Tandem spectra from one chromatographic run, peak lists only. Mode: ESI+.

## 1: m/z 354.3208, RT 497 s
90.0469 422
90.9752 449
113.0815 422
128.9521 358
131.0897 458
147.0820 266
158.9749 348
161.1025 330
216.9224 321
218.9209 394
226.1328 422
227.9780 137
249.2222 312
251.2789 165
288.8285 367
288.9433 202
291.9892 367
292.2950 403
295.0886 330
313.2929 449
320.3342 467
331.3015 999
332.3039 330
333.3364 367
336.1151 238

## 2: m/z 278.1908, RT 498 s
80.9462 370
83.0209 479
91.0576 999
186.0922 410
191.0798 287
203.0845 383
218.1037 205
233.1424 219
245.7630 192
249.9097 479
261.1489 137

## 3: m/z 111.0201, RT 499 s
88.0078 701
97.0071 935
98.0072 786
101.0125 638
105.9937 202
106.0140 776
107.1078 383
109.0187 478
111.0184 999

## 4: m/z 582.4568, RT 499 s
88.0488 169
89.0589 242
133.0850 383
134.0951 185
177.0150 262
191.0797 177
239.1573 161
279.0403 193
283.1751 234
284.1844 262
284.8551 161
284.9121 210
301.2739 173
312.8351 177
316.2868 226
321.0528 165
343.3364 314
448.7471 197
457.1368 201
476.7284 254
503.6713 169
539.4274 165
542.6226 218
565.4634 197
566.4303 157
566.4681 169
567.4669 177
582.4572 999

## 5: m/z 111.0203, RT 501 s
82.0331 719
88.0021 623
89.0029 601
97.0092 752
98.0083 774
100.0109 999
101.8756 354
106.0110 774
109.0184 655

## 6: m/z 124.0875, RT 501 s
107.0113 509
124.0872 999

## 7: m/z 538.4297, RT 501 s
127.1501 311
133.0854 263
156.9560 204
167.0557 269
177.1137 542
177.1606 419
178.1145 285
184.8928 252
203.0505 290
222.9601 269
274.8160 231
284.8117 210
297.8198 269
305.1512 236
311.1744 204
332.9806 188
334.8041 226
400.7930 306
405.8353 204
417.8980 193
427.3958 301
480.7435 311
491.6537 193
493.3980 575
494.4167 295
497.8087 290
520.6047 210
538.4305 999

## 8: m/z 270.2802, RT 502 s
148.0913 899
172.0827 860
210.9816 699
226.1205 719
227.8697 800
237.8771 999

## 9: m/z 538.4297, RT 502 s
86.1011 301
89.0591 314
154.1344 190
155.1802 250
183.2098 268
184.8900 217
190.0534 324
197.9192 176
206.0985 130
221.1352 176
249.1372 282
260.1122 231
282.8857 236
294.8629 166
299.0628 291
300.1123 190
377.3196 130
386.7185 162
391.1841 139
391.3610 208
411.8444 190
484.7354 111
493.3961 194
494.3989 222
495.3984 245
535.4688 185
535.6804 412
538.4318 999

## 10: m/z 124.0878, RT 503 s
83.0607 369
84.0548 215
124.0870 999

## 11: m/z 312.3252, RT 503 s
125.0628 224
182.8898 159
184.8901 194
211.1695 228
252.8758 241
310.3040 220
310.7573 284
312.3294 999

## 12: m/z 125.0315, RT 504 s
93.9787 999
121.8732 749

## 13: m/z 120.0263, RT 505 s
100.0123 303
112.0165 999

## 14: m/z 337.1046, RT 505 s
111.1199 599
151.0993 500
160.9109 408
162.9042 358
200.9515 366
220.8519 491
288.8624 283
296.8775 283
314.8961 200
320.2597 508
330.9020 375
330.9274 183
337.1071 999

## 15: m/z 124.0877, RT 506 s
119.0674 95
124.0874 999

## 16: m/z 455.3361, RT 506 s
162.9093 128
201.9561 112
216.9168 89
220.0668 73
240.1458 92
244.8419 112
252.8763 60
284.8223 73
303.2794 131
335.1613 80
364.0209 135
376.7917 124
381.3394 80
388.8412 94
397.8223 87
399.1994 82
402.7023 124
414.2735 105
415.2330 62
429.8907 94
452.5168 69
453.4955 82
455.3365 999

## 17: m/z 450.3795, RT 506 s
107.0649 335
113.1323 379
133.0890 999
158.9801 408
186.8826 299
195.1234 467
212.2488 438
213.2114 292
214.8400 379
216.9226 277
223.1237 387
234.8946 255
245.0255 277
263.0709 314
327.8247 430
334.8192 153
354.7764 372
401.8650 204
405.3527 926
405.3996 226
405.8721 197
407.3430 292
420.7238 175
425.9019 219
426.0619 262
433.3646 489
448.2768 241
450.3847 955

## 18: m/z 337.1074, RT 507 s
125.0253 422
168.0390 474
181.9317 284
208.9283 500
214.1064 413
271.9306 353
320.2918 603
337.1061 999

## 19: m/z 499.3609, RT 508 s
111.1156 433
115.1136 366
139.0481 350
159.9136 425
185.9106 433
191.0607 258
202.8976 291
254.1102 341
282.8157 200
284.8151 233
286.3571 125
295.0918 400
324.8077 283
333.7283 267
362.9250 258
365.8318 267
404.7628 391
423.2755 583
429.8365 391
431.2348 308
435.7505 225
454.8238 366
457.2393 300
464.7300 275
485.2655 183
497.3527 408
499.3565 999

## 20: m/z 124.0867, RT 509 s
95.0493 161
124.0876 999

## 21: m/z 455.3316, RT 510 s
90.9734 415
168.0386 295
174.1097 113
184.1770 42
196.0163 106
284.8014 345
329.7487 352
331.1943 190
352.8012 380
389.7776 211
408.7638 113
411.7918 176
416.7606 289
417.2071 281
435.8621 183
452.4987 359
452.5351 373
453.4731 471
453.5523 274
455.3304 999

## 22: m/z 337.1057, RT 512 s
201.0839 39
269.9278 270
277.8763 329
298.1837 151
298.3152 769
309.1685 177
335.1754 263
335.2883 315
337.1028 999

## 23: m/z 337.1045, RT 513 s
184.9930 133
223.8011 123
242.8440 261
256.2826 328
258.9085 72
279.0043 179
298.3052 348
337.1030 999

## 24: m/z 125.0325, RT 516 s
93.9538 745
125.0342 999

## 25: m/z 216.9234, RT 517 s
90.9870 999
170.1121 695
174.9637 868
194.9578 847
200.1774 847
201.1066 477

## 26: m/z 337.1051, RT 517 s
98.9811 955
101.0648 895
114.0880 596
123.1165 955
131.0694 134
162.9093 522
168.0467 895
184.8904 552
188.1620 328
204.8736 611
208.9168 776
221.1149 611
231.9757 373
236.8883 537
266.1916 507
283.7430 910
291.2562 999
302.7983 209
311.3117 671
319.2857 552
321.0892 194
335.1903 596

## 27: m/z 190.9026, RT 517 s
151.9386 581
151.9656 999
178.9010 908
190.8988 872

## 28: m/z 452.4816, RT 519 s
88.0732 287
95.0863 311
143.1165 215
148.0044 53
171.9865 239
182.1165 110
190.0180 186
191.9053 177
219.8779 153
226.9526 306
230.8807 205
231.7878 263
256.2699 196
257.2733 244
294.8496 96
307.8626 215
315.1994 191
346.8120 234
382.1897 153
386.8832 158
404.7434 186
407.3550 220
408.3867 96
409.3273 72
452.4843 999

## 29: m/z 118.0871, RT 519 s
77.5410 457
100.1156 430
100.1355 165
118.0893 999

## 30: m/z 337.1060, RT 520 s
97.0993 509
107.0874 890
128.1025 236
128.1430 318
156.1179 527
198.1880 518
247.2396 227
276.8864 327
277.1280 400
321.3134 300
337.1056 999

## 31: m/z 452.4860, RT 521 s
184.1045 659
184.8907 680
200.2222 714
202.8921 428
216.9166 560
226.9436 648
229.2314 626
238.8473 395
290.8489 428
301.1364 428
323.2334 604
329.0493 790
346.7935 450
384.7356 472
384.8058 373
407.3388 494
413.2612 999
416.7856 505
419.3504 483
423.7054 362
438.2608 516
442.9427 582
448.8490 362
452.4799 878

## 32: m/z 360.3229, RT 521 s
90.9759 313
125.0296 98
158.9691 444
162.9015 78
182.9061 333
185.8809 131
207.1217 222
210.9126 477
215.8843 189
226.9526 268
233.9022 346
243.9280 176
244.8417 248
314.7584 333
319.0581 398
358.2933 346
360.3200 999

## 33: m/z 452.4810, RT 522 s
80.9492 97
89.0592 149
90.0657 186
90.9793 165
157.9413 134
189.0136 137
190.9041 97
200.1996 94
218.9091 165
226.9556 207
228.2301 356
239.1454 174
282.8125 143
284.8051 143
298.8157 146
301.1378 286
330.3668 137
359.7622 152
370.7533 122
378.7385 125
384.0690 110
406.9135 94
407.3387 134
407.3708 177
412.1474 155
413.2677 999
414.2658 305
452.4800 853

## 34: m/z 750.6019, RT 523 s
163.0766 98
168.0414 104
189.0163 125
216.9282 90
236.9952 170
237.0166 88
243.9590 104
294.9383 133
322.8081 96
332.8610 106
361.2380 96
365.1288 112
381.2108 104
388.7388 144
412.4663 112
413.1732 133
413.2653 999
414.2702 367
415.2913 98
417.7600 120
476.3471 90
507.3102 114
533.1074 104
538.8188 88
702.2368 159
716.5910 112
747.5729 247
748.5662 90

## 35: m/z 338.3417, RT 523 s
95.0882 422
111.0821 228
111.1177 308
125.0962 268
190.9068 245
200.9570 325
236.1665 257
256.8652 240
268.8966 297
279.1868 194
282.2711 126
294.0070 263
315.2310 263
322.3189 251
323.1761 223
336.1988 108
338.3440 999

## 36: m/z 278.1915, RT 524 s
83.0844 340
91.0551 418
115.9641 177
190.0728 404
191.0909 276
192.8675 347
196.9417 255
205.0982 326
206.0987 298
213.9374 177
218.1127 276
226.0879 42
233.1304 298
251.9032 305
271.9073 340
278.1938 999

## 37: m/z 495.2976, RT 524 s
102.1347 128
152.0733 122
184.8837 82
218.9297 60
226.9615 75
228.2241 81
239.1484 59
284.8109 76
301.2398 91
305.1305 90
327.1731 76
338.7479 51
362.9365 56
390.9839 19
404.4990 59
428.8192 87
439.7351 73
440.7320 59
443.7504 91
446.8421 62
459.7083 48
465.7163 71
465.7850 65
481.7467 28
486.7469 65
493.3151 50
493.7764 35
495.3014 999

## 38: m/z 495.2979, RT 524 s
90.9792 69
129.0694 64
133.0842 64
162.9090 114
173.9288 67
184.8863 81
190.9040 86
196.8634 77
215.1223 90
240.9254 103
249.0651 71
267.0902 122
278.8280 96
291.9515 65
298.8051 98
320.8535 74
362.1905 90
404.7506 64
410.1719 81
429.9229 91
433.7523 64
452.0297 122
471.8408 64
476.3945 65
490.8516 65
492.5531 72
493.5596 100
495.2981 999

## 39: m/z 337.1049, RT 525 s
82.9449 445
85.1042 586
88.0284 532
98.1028 434
169.0658 586
180.9191 521
191.0056 228
221.9815 445
227.2759 489
249.1843 554
254.2432 760
267.0967 500
294.0170 434
294.9142 337
296.3395 391
301.1878 391
319.2737 532
321.1028 543
321.3130 304
328.9228 597
337.1087 999

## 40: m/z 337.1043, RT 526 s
107.9635 607
135.1308 509
136.9812 274
151.0966 431
168.0387 333
190.9036 392
217.0980 450
265.1543 245
271.0949 607
284.2920 264
297.1409 245
321.3145 450
334.8931 490
335.2153 539
335.2953 382
337.1052 999

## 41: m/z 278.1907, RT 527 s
116.9682 731
117.0719 646
118.0759 950
123.9317 73
178.0749 524
192.0926 682
193.0941 414
199.1267 621
204.0974 573
211.0022 414
218.1128 438
230.8657 438
233.1330 719
234.1394 999
239.1639 365
248.1313 207
260.8377 536

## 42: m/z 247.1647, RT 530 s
80.9438 305
107.9677 322
124.0889 339
125.0868 474
160.9789 449
193.1162 491
206.1387 542
207.1389 296
222.0114 423
222.9834 254
247.1677 999

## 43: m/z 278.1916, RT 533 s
91.0571 378
117.0741 178
117.1554 91
133.1051 316
135.9365 182
155.0840 167
179.0872 301
180.0916 138
184.8932 113
191.0902 254
192.0956 243
205.0985 207
210.8840 145
217.1013 131
219.1094 174
233.1300 134
238.1261 174
238.8998 145
239.7301 218
264.1845 236
278.1932 999

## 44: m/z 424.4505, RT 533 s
112.9865 191
175.9960 244
184.8863 211
200.1943 122
209.0864 187
238.9213 207
256.9707 138
260.1449 179
267.0518 130
284.8189 240
294.9967 183
310.8209 150
310.8455 179
332.8506 175
340.8041 244
346.8383 223
356.9177 146
359.2124 110
401.2356 118
424.4500 999

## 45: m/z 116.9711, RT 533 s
103.5056 682
104.1903 999
116.9726 285

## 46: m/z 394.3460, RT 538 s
157.0780 157
178.1596 103
184.8848 108
185.8862 149
195.1213 167
197.7795 147
203.1752 139
219.8542 118
226.9585 126
227.9539 111
228.0439 131
232.7360 95
236.1389 113
250.1519 170
251.1650 240
255.1063 196
255.1317 129
256.9639 160
271.1113 103
282.9093 113
310.9641 103
322.2586 124
322.6830 121
324.7898 136
367.1981 121
379.3035 90
392.3530 131
394.3485 999

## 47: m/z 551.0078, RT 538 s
135.1147 669
159.9916 700
160.9157 463
181.9448 577
183.2099 494
184.8793 422
184.9577 278
185.9486 381
239.1637 700
264.8922 463
273.9566 381
276.9590 659
294.8085 999
299.9162 412
320.2415 494
360.8715 360
360.9319 607
401.7608 340
402.7496 340
460.6975 700
490.7637 381
509.3224 865
520.9904 360
529.0163 762
536.9744 793
537.4926 443
539.2987 288
540.0099 484

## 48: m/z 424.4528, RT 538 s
178.8821 999
184.8848 370
218.9131 674
221.1146 326
226.9555 494
237.8957 180
240.9224 270
244.8478 326
256.8683 494
304.8214 786
312.7616 359
356.8120 505
357.9093 326
372.7770 505
383.3329 303
399.2226 494
411.4695 67

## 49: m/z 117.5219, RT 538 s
116.9745 999
117.0993 890

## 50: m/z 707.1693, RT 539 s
167.0430 721
247.0302 599
270.0029 599
284.8105 522
291.1440 488
300.0748 566
300.8708 511
303.8297 633
309.2734 621
357.0628 544
362.3460 544
369.2162 511
388.7663 688
404.8831 500
420.8458 621
431.0988 522
433.8646 611
445.1252 544
462.6627 577
466.6522 588
479.5590 644
523.1347 566
545.1177 677
640.7805 488
688.5026 566
690.5959 866
704.9860 544
707.1620 999

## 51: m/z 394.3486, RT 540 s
88.9749 103
121.0365 276
158.9675 261
185.8838 213
226.9478 225
237.8929 190
250.1553 142
251.1638 257
258.0074 190
282.8127 213
284.1985 43
322.2505 292
323.2693 197
338.3386 118
349.1856 115
351.7498 197
351.8244 55
355.0160 174
356.9401 87
366.8063 174
367.2024 166
375.3150 118
377.3204 170
392.3298 115
394.3484 999

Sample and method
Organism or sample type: Homo sapiens
Mass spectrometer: maXis
Sample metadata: material: skin swab; clinical group: healthy; extract: ethanol-water (1:1); method: C18 reverse phase, ESI positive, maXis
Title: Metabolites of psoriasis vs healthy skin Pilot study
